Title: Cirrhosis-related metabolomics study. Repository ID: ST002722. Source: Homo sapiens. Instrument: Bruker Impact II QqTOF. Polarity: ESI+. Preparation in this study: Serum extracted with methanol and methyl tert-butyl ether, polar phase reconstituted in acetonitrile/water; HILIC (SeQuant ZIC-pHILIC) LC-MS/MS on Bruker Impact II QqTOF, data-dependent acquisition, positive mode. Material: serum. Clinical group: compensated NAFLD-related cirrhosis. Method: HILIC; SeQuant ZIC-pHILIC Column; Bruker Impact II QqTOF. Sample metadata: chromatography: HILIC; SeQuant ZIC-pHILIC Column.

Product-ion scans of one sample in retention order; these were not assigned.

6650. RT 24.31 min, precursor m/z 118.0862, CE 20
118.0867|999

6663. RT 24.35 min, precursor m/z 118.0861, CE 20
118.0863|999

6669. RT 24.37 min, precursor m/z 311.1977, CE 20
311.1980|999

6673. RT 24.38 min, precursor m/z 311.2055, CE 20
311.2003|999

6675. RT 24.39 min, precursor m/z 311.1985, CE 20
311.1991|999

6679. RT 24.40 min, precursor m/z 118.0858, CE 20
118.0873|999

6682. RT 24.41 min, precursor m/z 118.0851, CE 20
118.0864|999

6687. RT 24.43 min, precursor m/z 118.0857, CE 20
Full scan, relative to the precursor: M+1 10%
118.0863|999

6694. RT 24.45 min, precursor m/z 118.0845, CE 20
118.0868|999

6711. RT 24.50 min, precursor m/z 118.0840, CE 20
118.0863|999

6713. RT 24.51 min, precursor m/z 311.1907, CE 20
311.1998|999

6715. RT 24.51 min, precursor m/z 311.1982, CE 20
311.1986|999

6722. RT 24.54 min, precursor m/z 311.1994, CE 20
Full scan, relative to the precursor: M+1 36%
311.2013|999

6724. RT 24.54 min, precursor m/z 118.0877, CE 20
118.0880|999

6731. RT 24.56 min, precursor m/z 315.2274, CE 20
315.2319|999

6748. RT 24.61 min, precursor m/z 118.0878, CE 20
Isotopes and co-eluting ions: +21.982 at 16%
118.0870|999

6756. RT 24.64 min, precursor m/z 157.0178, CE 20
98.9750|999

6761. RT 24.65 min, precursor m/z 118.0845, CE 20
118.0860|999

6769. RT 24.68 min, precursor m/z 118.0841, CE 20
118.0872|999

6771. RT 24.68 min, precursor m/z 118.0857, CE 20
118.0870|999

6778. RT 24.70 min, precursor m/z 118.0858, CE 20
118.0861|999

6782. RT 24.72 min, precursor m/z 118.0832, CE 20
118.0864|999

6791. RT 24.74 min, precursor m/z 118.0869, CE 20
118.0860|999

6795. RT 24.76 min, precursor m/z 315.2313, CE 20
315.2303|999

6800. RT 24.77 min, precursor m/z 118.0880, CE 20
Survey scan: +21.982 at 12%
118.0860|999

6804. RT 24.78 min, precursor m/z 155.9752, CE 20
98.9752|999

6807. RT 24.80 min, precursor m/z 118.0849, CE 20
118.0869|999

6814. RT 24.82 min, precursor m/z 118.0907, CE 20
118.0868|999

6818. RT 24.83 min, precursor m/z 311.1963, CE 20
311.1993|999

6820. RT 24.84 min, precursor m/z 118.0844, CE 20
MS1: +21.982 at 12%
118.0865|999

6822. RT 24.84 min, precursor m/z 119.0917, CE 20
118.0874|999

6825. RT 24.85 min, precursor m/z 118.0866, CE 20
72.0798|576
118.0865|999

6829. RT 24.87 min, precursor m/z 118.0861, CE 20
118.0859|999

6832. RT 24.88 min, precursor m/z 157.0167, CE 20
98.9743|999

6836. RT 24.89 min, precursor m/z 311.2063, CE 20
311.1990|999

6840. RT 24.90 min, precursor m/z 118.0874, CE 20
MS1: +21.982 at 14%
118.0870|999

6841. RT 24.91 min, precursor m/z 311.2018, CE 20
311.1978|999

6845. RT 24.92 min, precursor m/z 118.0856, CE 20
118.0869|999

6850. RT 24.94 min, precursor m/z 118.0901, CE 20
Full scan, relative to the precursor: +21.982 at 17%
118.0873|999

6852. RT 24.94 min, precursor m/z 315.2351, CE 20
315.2304|999
